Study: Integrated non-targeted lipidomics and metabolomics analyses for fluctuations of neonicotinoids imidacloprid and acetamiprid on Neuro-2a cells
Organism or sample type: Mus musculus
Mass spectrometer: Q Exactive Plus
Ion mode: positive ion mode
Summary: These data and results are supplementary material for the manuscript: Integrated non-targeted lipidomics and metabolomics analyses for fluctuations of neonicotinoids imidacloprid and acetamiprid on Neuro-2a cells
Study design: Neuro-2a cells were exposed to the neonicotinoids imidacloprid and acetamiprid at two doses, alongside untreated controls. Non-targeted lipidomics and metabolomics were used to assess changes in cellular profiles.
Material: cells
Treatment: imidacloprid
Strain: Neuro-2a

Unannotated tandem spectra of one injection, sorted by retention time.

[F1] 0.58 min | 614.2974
(80.9484;297)
(90.9771;277)
(148.9352;24)
(158.9640;310)
(176.0917;21)
(206.8938;106)
(216.9226;1000)
(217.9264;13)
(221.1243;16)
(226.9513;429)
(246.1193;31)
(263.1461;112)
(274.8817;13)
(283.0698;40)
(407.1875;14)
(540.2485;10)
(582.2731;60)
(583.2741;11)

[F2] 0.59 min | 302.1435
(164.9303;111)
(186.9120;1000)
(198.9745;64)
(204.9226;339)
(244.8706;672)
(245.0783;19)
(254.8990;15)
(302.1454;38)

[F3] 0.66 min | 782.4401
(80.9484;660)
(82.9455;227)
(138.9060;74)
(140.9032;61)
(196.8651;322)
(198.8621;396)
(200.8591;101)
(254.8236;559)
(256.8205;1000)
(258.8177;386)
(260.8155;60)
(312.7826;104)
(314.7792;291)
(316.7764;148)
(372.7381;208)
(374.7344;193)
(430.6967;70)
(432.6943;105)

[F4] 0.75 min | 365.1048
(80.9485;80)
(142.9483;25)
(152.0567;408)
(153.0601;10)
(164.9302;198)
(186.9121;43)
(203.0528;12)
(204.9226;47)
(244.8710;33)
(266.8772;67)
(288.8602;1000)
(289.7947;30)
(306.8703;211)
(307.8052;18)
(323.8168;24)
(328.8528;71)
(346.8625;33)
(365.1052;781)

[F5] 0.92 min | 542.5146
(97.0287;80)
(98.1064;125)
(136.0618;1000)
(205.2637;59)
(348.0691;116)
(480.7347;64)
(525.7043;60)
(540.0452;57)

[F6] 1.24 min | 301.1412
(84.0811;29)
(84.9604;28)
(113.9639;34)
(123.1172;36)
(131.9743;36)
(149.9409;39)
(196.9324;30)
(219.9504;60)
(224.8988;219)
(245.0792;30)
(272.8777;74)
(274.9312;152)
(276.8992;1000)
(277.9023;29)
(278.8219;145)
(278.9016;142)
(290.9138;94)
(301.1407;491)

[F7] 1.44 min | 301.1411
(57.0707;40)
(95.0863;38)
(98.1090;64)
(149.9409;62)
(159.9693;37)
(219.9492;110)
(224.8986;268)
(254.9529;36)
(258.8892;43)
(274.9317;105)
(276.8993;1000)
(277.9034;36)
(278.8206;158)
(278.8996;137)
(282.0517;37)
(284.0320;52)
(290.9144;46)
(301.1410;550)

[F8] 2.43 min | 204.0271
(57.0707;100)
(60.0452;24)
(72.0816;20)
(114.0554;15)
(126.0551;16)
(143.0706;15)
(146.9613;24)
(149.0235;729)
(167.0341;15)
(171.0267;38)
(179.9916;42)
(181.0110;1000)
(181.9511;24)
(182.0117;64)
(182.9903;145)
(195.0266;86)
(198.0030;36)
(204.0270;92)

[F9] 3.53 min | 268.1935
(85.1017;15)
(95.0859;12)
(168.0807;10)
(183.0917;48)
(184.0995;1000)
(185.1073;422)
(211.1228;475)
(212.1262;58)
(253.1698;65)
(268.1928;184)

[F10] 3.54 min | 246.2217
(124.0871;50)
(185.1536;1000)
(186.1570;109)
(246.2214;145)

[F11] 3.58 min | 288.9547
(63.0004;347)
(64.0038;45)
(64.9974;642)
(66.0008;28)
(98.9846;1000)
(116.9950;35)
(125.0000;904)
(126.0034;67)
(160.9766;479)
(161.9800;57)
(162.9735;794)
(163.9769;39)
(186.9923;28)
(188.9891;44)
(224.9659;394)
(225.9694;59)
(226.9629;186)
(288.9553;76)

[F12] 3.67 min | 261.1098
(57.0699;15)
(58.0651;12)
(72.0806;16)
(81.0696;16)
(91.0539;13)
(95.0861;22)
(105.0693;11)
(106.0857;11)
(107.0850;13)
(121.1005;13)
(133.1006;14)
(135.1157;11)
(145.1006;12)
(149.0233;19)
(199.1694;1000)
(200.1728;142)
(243.1755;14)
(261.1094;196)

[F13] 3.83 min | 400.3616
(58.0660;25)
(67.9801;17)
(76.0764;25)
(85.0892;17)
(322.3104;106)
(338.3053;1000)
(339.3087;260)
(340.3208;786)

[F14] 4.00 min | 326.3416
(98.9847;1000)
(116.9950;35)
(140.0107;11)
(174.9924;105)
(326.3418;318)

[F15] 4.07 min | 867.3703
(237.1709;45)
(237.1988;49)
(340.3226;213)
(437.1927;112)
(453.1677;1000)
(454.1699;189)

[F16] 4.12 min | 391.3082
(57.0707;31)
(71.0863;49)
(89.0603;16)
(149.0234;374)
(150.0270;21)
(167.0340;34)
(294.2792;1000)
(295.2825;165)
(300.2306;20)
(330.2557;85)
(331.2594;15)
(346.2347;10)
(355.3314;14)

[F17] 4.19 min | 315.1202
(58.0660;99)
(70.0408;45)
(71.0861;16)
(72.0816;29)
(81.0705;21)
(88.0762;16)
(95.0861;23)
(97.1017;17)
(109.1015;18)
(135.1169;15)
(149.0596;14)
(161.9697;22)
(255.2320;1000)
(259.0578;25)
(296.2955;16)
(297.2984;184)
(298.3013;21)
(315.1204;503)

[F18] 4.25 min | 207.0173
(95.0860;37)
(109.1015;35)
(115.9643;911)
(129.9798;86)
(133.9747;1000)
(138.9801;30)
(142.9749;25)
(147.9903;54)
(149.0232;30)
(150.0267;51)
(156.9907;519)
(165.0184;22)
(165.9908;61)
(171.0063;33)
(184.0016;250)
(189.1637;47)
(198.0174;22)
(207.0175;85)

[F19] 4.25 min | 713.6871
(296.2947;1000)
(297.2986;134)
(357.3474;137)
(358.3507;27)

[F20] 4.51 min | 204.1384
(57.0707;27)
(68.0189;11)
(111.9685;11)
(112.9672;15)
(113.9640;177)
(121.1015;11)
(129.9792;11)
(130.9775;12)
(131.9744;187)
(134.9621;7)
(135.1169;10)
(145.9902;10)
(149.0235;235)
(149.1328;7)
(154.9902;71)
(161.0961;10)
(180.9552;7)
(204.1384;1000)

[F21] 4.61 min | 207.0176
(81.0706;35)
(95.0861;46)
(109.1015;32)
(115.9644;1000)
(129.9800;66)
(133.9749;961)
(134.9709;28)
(138.9803;31)
(142.9750;25)
(147.9904;38)
(149.0234;21)
(150.0268;39)
(156.9908;428)
(157.9897;18)
(165.9911;69)
(171.0065;19)
(184.0018;252)
(207.0176;74)

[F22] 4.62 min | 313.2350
(57.0707;8)
(71.0862;6)
(81.0706;7)
(85.0766;11)
(86.0606;11)
(91.0547;12)
(95.0859;7)
(103.0871;10)
(109.1014;7)
(149.0235;14)
(161.9697;20)
(268.2645;12)
(313.2352;1000)

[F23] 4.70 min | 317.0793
(131.0003;100)
(149.0110;54)
(196.9744;245)
(214.9849;451)
(219.9903;1000)
(220.9935;75)
(235.0263;56)
(238.0009;911)
(239.0040;78)
(253.0370;264)
(261.0169;317)
(271.0476;362)
(272.0501;53)
(276.0530;532)
(277.0563;70)
(282.3156;118)
(294.0636;298)
(317.0802;111)

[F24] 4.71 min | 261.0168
(91.0548;34)
(129.0185;44)
(130.0219;31)
(149.0234;12)
(178.9625;17)
(184.0999;16)
(194.0111;34)
(196.9744;543)
(197.9775;41)
(210.9904;22)
(214.9849;1000)
(215.9880;71)
(219.9903;751)
(220.9934;58)
(229.0004;24)
(238.0009;682)
(239.0037;65)
(261.0170;128)

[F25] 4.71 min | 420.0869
(105.0339;112)
(149.0235;86)
(235.9771;449)
(236.9829;113)
(253.9879;604)
(254.9891;76)
(258.9931;57)
(265.9619;56)
(266.9589;111)
(277.0040;59)
(281.9826;64)
(292.0398;1000)
(293.0428;216)
(307.9618;92)
(310.0504;454)
(311.0528;83)
(315.0558;131)
(333.0662;40)

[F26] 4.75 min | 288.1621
(91.0548;26)
(98.9846;29)
(118.9676;56)
(125.0001;27)
(160.9766;25)
(180.0807;66)
(181.0886;72)
(183.1041;37)
(197.1073;38)
(198.1153;254)
(235.8954;126)
(236.8965;30)
(240.8745;31)
(253.9068;24)
(258.8850;27)
(258.9119;26)
(263.8907;52)
(288.1622;1000)

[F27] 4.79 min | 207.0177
(81.0705;20)
(95.0860;23)
(109.1016;19)
(115.9644;1000)
(129.9799;64)
(131.9745;16)
(133.9748;914)
(134.9728;32)
(138.9803;26)
(142.9751;22)
(147.9904;34)
(149.0235;94)
(150.0268;188)
(151.0282;19)
(156.9907;349)
(165.9911;65)
(184.0017;247)
(207.0176;57)

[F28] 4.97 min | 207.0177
(115.9644;1000)
(116.9604;14)
(129.9800;55)
(131.9744;13)
(133.9748;856)
(134.9727;28)
(138.9802;27)
(142.9750;19)
(147.9903;29)
(149.0234;30)
(150.0268;55)
(151.9851;13)
(156.9907;328)
(157.9894;13)
(165.9910;54)
(171.0064;14)
(184.0017;225)
(207.0176;57)

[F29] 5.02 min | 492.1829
(205.0524;147)
(232.0765;166)
(246.0926;253)
(247.0992;359)
(260.1075;147)
(288.1385;155)
(316.7965;219)
(334.8074;607)
(348.1830;260)
(357.8230;277)
(379.8052;278)
(423.1347;352)
(424.8023;299)
(428.1404;811)
(429.1432;183)
(446.1513;1000)
(447.1540;190)
(451.1564;670)

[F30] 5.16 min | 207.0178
(115.9644;1000)
(116.9617;14)
(116.9682;12)
(125.9724;12)
(129.9799;52)
(133.9748;833)
(134.9727;28)
(138.9801;25)
(142.9749;23)
(147.9903;30)
(149.0233;19)
(150.0268;38)
(156.9907;304)
(157.9894;15)
(165.9911;56)
(184.0017;222)
(185.0052;13)
(207.0175;52)

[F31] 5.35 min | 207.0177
(115.9643;1000)
(116.9617;14)
(125.9724;13)
(129.9799;47)
(133.9747;802)
(134.9709;28)
(138.9801;26)
(142.9751;21)
(147.9903;24)
(149.0234;18)
(150.0267;34)
(151.9852;11)
(156.9907;270)
(157.9891;12)
(165.9910;57)
(184.0016;210)
(185.0051;12)
(207.0175;47)

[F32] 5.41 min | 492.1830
(151.0755;606)
(191.1070;300)
(232.0762;309)
(233.0836;247)
(246.0918;393)
(247.0989;353)
(316.7964;363)
(334.8073;956)
(348.1834;262)
(357.8229;511)
(379.8047;468)
(402.8214;212)
(423.1342;583)
(424.8027;535)
(428.1398;983)
(446.1506;1000)
(447.1552;228)
(451.1563;618)

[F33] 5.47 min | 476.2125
(265.1589;563)
(266.1617;86)
(286.0290;112)
(300.0440;80)
(321.2214;1000)
(322.2250;180)
(338.0947;72)
(342.0913;119)
(356.1071;416)
(357.1097;67)
(370.0849;129)
(379.1256;145)
(394.1604;89)
(397.1475;72)
(412.1701;409)
(413.1741;63)
(426.1477;214)
(435.1850;91)

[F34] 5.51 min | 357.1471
(73.0475;15)
(91.0580;111)
(92.0564;11)
(114.0737;28)
(115.9644;69)
(133.9749;68)
(156.9908;26)
(285.0100;18)
(286.0100;34)
(287.0074;26)
(296.2949;1000)
(297.2982;152)
(309.9010;14)
(357.1471;87)

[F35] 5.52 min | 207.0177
(115.9644;1000)
(116.9606;16)
(125.9725;13)
(129.9799;42)
(133.9748;775)
(134.9710;28)
(138.9801;25)
(142.9750;22)
(147.9903;22)
(149.0234;14)
(150.0268;27)
(151.9854;11)
(156.9908;263)
(157.9892;13)
(165.9911;53)
(184.0018;203)
(185.0058;12)
(207.0175;46)

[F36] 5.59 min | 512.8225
(56.9453;22)
(57.0707;37)
(71.0862;54)
(85.1017;33)
(88.0761;32)
(101.0601;22)
(102.0917;28)
(111.0443;21)
(129.0547;34)
(147.0651;20)
(228.2323;37)
(255.2323;18)
(256.2634;1000)
(257.2667;147)
(274.2741;52)
(283.2632;749)
(284.2667;132)
(311.2944;34)

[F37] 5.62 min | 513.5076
(57.0707;34)
(71.0863;43)
(85.1017;36)
(88.0762;33)
(89.0603;20)
(102.0918;36)
(129.0545;27)
(228.2320;83)
(229.2356;19)
(256.2433;23)
(256.2635;1000)
(257.2669;220)
(274.2743;51)
(283.2633;788)
(284.2670;158)
(284.2959;21)
(311.2946;58)
(513.5075;175)

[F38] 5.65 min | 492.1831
(218.0604;200)
(232.0758;258)
(246.0916;115)
(316.7963;392)
(334.8073;1000)
(357.8229;518)
(361.7929;255)
(367.0869;114)
(379.8047;483)
(402.8206;173)
(406.7923;204)
(422.7127;170)
(423.1349;341)
(424.8027;537)
(428.1391;335)
(446.1508;393)
(447.8199;191)
(451.1564;220)

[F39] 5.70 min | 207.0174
(115.9644;1000)
(116.9618;18)
(125.9723;10)
(129.9799;36)
(133.9748;681)
(134.9712;25)
(138.9801;21)
(142.9751;23)
(147.9903;19)
(149.0235;13)
(150.0267;26)
(156.9907;210)
(157.9874;10)
(165.1135;10)
(165.9910;50)
(184.0017;208)
(207.0176;33)

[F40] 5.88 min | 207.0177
(115.9644;1000)
(116.9604;15)
(124.0872;15)
(129.9799;43)
(133.9748;753)
(134.9727;28)
(138.9801;24)
(142.9750;20)
(147.9904;23)
(148.0866;19)
(149.0235;17)
(150.0268;30)
(156.9907;243)
(165.1135;26)
(165.9910;55)
(173.1327;15)
(184.0017;219)
(207.0176;42)

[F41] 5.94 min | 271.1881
(57.0707;15)
(69.0705;7)
(71.0863;14)
(81.0704;8)
(83.0861;12)
(88.0761;8)
(95.0862;14)
(97.1017;7)
(100.0762;7)
(102.0920;17)
(109.1017;13)
(116.1071;6)
(123.1171;10)
(158.1540;24)
(229.1208;6)
(230.1399;8)
(254.2482;19)
(271.1880;1000)

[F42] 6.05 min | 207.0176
(115.9643;1000)
(116.9617;17)
(116.9681;11)
(129.9799;35)
(133.9748;698)
(134.9712;28)
(138.9801;27)
(142.9749;21)
(147.9905;16)
(149.0233;11)
(150.0266;19)
(156.9907;204)
(157.9895;10)
(165.1136;13)
(165.9910;51)
(184.0016;205)
(207.0175;38)

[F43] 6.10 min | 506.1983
(80.9486;73)
(89.0603;67)
(91.0579;71)
(123.0244;1000)
(232.0769;106)
(246.0924;166)
(247.0984;133)
(260.1073;209)
(261.1144;132)
(302.1530;93)
(411.1013;107)
(418.9957;67)
(437.1499;263)
(442.1558;379)
(443.1591;69)
(460.1662;409)
(461.1688;76)
(465.1712;265)

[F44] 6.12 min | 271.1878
(57.0708;17)
(71.0863;18)
(95.0859;8)
(97.1016;8)
(109.1015;10)
(116.1071;10)
(158.1544;15)
(189.1136;9)
(247.8707;10)
(254.2482;13)
(271.1880;1000)

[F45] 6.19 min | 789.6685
(71.0862;14)
(73.0291;16)
(81.0705;15)
(85.1019;15)
(86.0971;60)
(89.0603;25)
(95.0860;25)
(97.1017;16)
(105.0704;16)
(125.0002;16)
(184.0735;1000)
(185.0769;126)
(186.0783;42)
(360.3236;505)
(361.3270;79)
(406.3292;409)
(407.3334;68)
(605.5540;29)

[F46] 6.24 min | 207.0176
(113.9641;12)
(115.9644;1000)
(116.9609;19)
(125.9724;12)
(129.9800;32)
(133.9748;645)
(134.9711;22)
(138.9802;24)
(142.9750;19)
(147.9902;13)
(150.0268;17)
(156.9908;194)
(157.9890;10)
(165.1135;17)
(165.9912;53)
(184.0018;201)
(185.0053;11)
(207.0175;35)

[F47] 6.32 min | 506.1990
(80.9486;121)
(123.0244;1000)
(184.8891;89)
(218.0600;92)
(232.0768;199)
(246.0919;168)
(247.0985;93)
(260.1081;192)
(261.1128;124)
(313.0409;88)
(381.1031;137)
(411.1017;109)
(419.1378;89)
(437.1509;360)
(442.1561;350)
(460.1662;444)
(461.1696;98)
(465.1718;324)

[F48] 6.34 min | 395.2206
(145.0159;159)
(158.9952;165)
(173.0110;663)
(174.9901;443)
(177.0058;818)
(181.0521;239)
(187.0266;353)
(189.0058;1000)
(191.0215;570)
(195.0680;226)
(200.0216;325)
(203.0216;471)
(209.0836;318)
(212.0218;308)
(214.0371;231)
(217.0366;168)
(331.1777;410)
(349.1884;320)

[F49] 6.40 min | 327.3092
(57.0707;46)
(71.0863;45)
(81.0706;23)
(83.0862;25)
(85.1018;49)
(88.0763;1000)
(89.0604;23)
(89.0795;48)
(95.0860;48)
(98.9847;129)
(109.1015;26)
(233.9000;25)
(261.8949;57)
(263.8908;52)
(296.2949;199)
(297.2986;37)
(310.3105;35)
(327.3091;78)

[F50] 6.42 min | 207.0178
(113.9640;14)
(115.9644;1000)
(116.9619;16)
(124.0871;14)
(129.9800;34)
(131.9744;13)
(133.9748;670)
(134.9712;24)
(138.9802;23)
(142.9751;22)
(147.9903;19)
(148.0866;16)
(150.0268;18)
(156.9908;207)
(165.1134;23)
(165.9911;51)
(184.0018;202)
(207.0176;34)

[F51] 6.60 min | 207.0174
(115.9644;1000)
(116.9617;15)
(116.9682;10)
(125.9724;10)
(129.9800;24)
(133.9748;502)
(134.9714;22)
(138.9802;20)
(142.9750;19)
(150.0268;10)
(156.9907;139)
(165.1135;13)
(165.9910;48)
(184.0017;189)
(207.0175;21)

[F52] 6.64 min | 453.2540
(186.9473;211)
(226.8937;147)
(280.8680;69)
(285.8158;143)
(308.8073;101)
(309.8155;67)
(318.7921;409)
(325.8104;158)
(326.8129;76)
(336.8027;1000)
(337.8047;76)
(343.8214;79)
(350.8172;73)
(354.8127;94)
(359.8185;495)
(381.8005;144)
(404.8159;82)
(426.7982;91)

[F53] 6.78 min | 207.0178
(113.9640;15)
(115.9644;1000)
(116.9618;17)
(124.0872;11)
(129.9799;21)
(133.9748;453)
(134.9714;19)
(138.9801;18)
(142.9749;18)
(148.0866;13)
(150.1023;12)
(156.9907;119)
(165.1134;17)
(165.9910;46)
(184.0017;176)
(185.0052;10)
(207.0174;23)

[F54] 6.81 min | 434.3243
(57.0708;35)
(71.0865;30)
(80.9487;19)
(81.0706;16)
(85.1018;12)
(90.9773;16)
(91.0579;14)
(95.0862;22)
(98.1065;20)
(123.1171;16)
(173.0214;33)
(251.0472;38)
(342.3127;33)
(388.2683;22)
(388.3177;1000)
(389.3211;233)
(399.1842;19)
(434.3246;358)

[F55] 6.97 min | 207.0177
(115.9644;1000)
(116.9618;16)
(129.9799;18)
(133.9748;423)
(134.9711;18)
(138.9801;19)
(142.9749;18)
(156.9908;108)
(165.1134;12)
(165.9911;47)
(184.0017;166)
(207.0176;20)

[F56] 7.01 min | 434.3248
(80.9484;103)
(81.0704;32)
(89.0602;29)
(90.9771;88)
(95.0859;94)
(97.1015;29)
(98.1068;35)
(101.0424;36)
(107.0858;28)
(109.1014;28)
(119.0859;37)
(173.0213;33)
(251.0468;247)
(252.0491;60)
(388.3170;670)
(388.3558;1000)
(389.3130;141)
(389.3651;207)

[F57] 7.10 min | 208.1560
(115.9644;1000)
(116.9619;20)
(117.9598;426)
(129.9799;20)
(133.9748;483)
(134.9714;24)
(135.9702;198)
(138.9801;21)
(142.9751;19)
(150.1024;15)
(156.9908;122)
(158.9862;51)
(165.1134;13)
(165.9910;43)
(167.9866;19)
(184.0017;161)
(185.9971;73)
(208.1557;26)

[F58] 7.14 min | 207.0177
(115.9643;1000)
(116.9617;15)
(129.9799;20)
(133.9747;435)
(134.9710;15)
(138.9800;19)
(142.9749;18)
(156.9906;110)
(165.1132;13)
(165.9909;49)
(184.0016;174)
(207.0173;21)

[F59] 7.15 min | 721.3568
(73.0291;8)
(80.9486;34)
(86.0970;18)
(90.9771;17)
(95.0859;26)
(96.9222;15)
(98.1080;8)
(116.0706;18)
(184.0734;367)
(184.8887;16)
(185.0770;31)
(371.1622;9)
(380.3151;31)
(385.1790;9)
(397.2742;30)
(561.2621;21)
(587.2874;8)
(721.3563;1000)

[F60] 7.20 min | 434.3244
(57.0707;27)
(80.9485;143)
(82.9454;66)
(90.9772;180)
(95.0857;53)
(98.1099;29)
(109.0761;29)
(109.1013;47)
(169.1335;136)
(173.0211;367)
(251.0464;201)
(351.2509;66)
(388.2806;27)
(388.3174;1000)
(388.3569;429)
(389.3181;266)
(389.3602;83)
(434.3205;298)
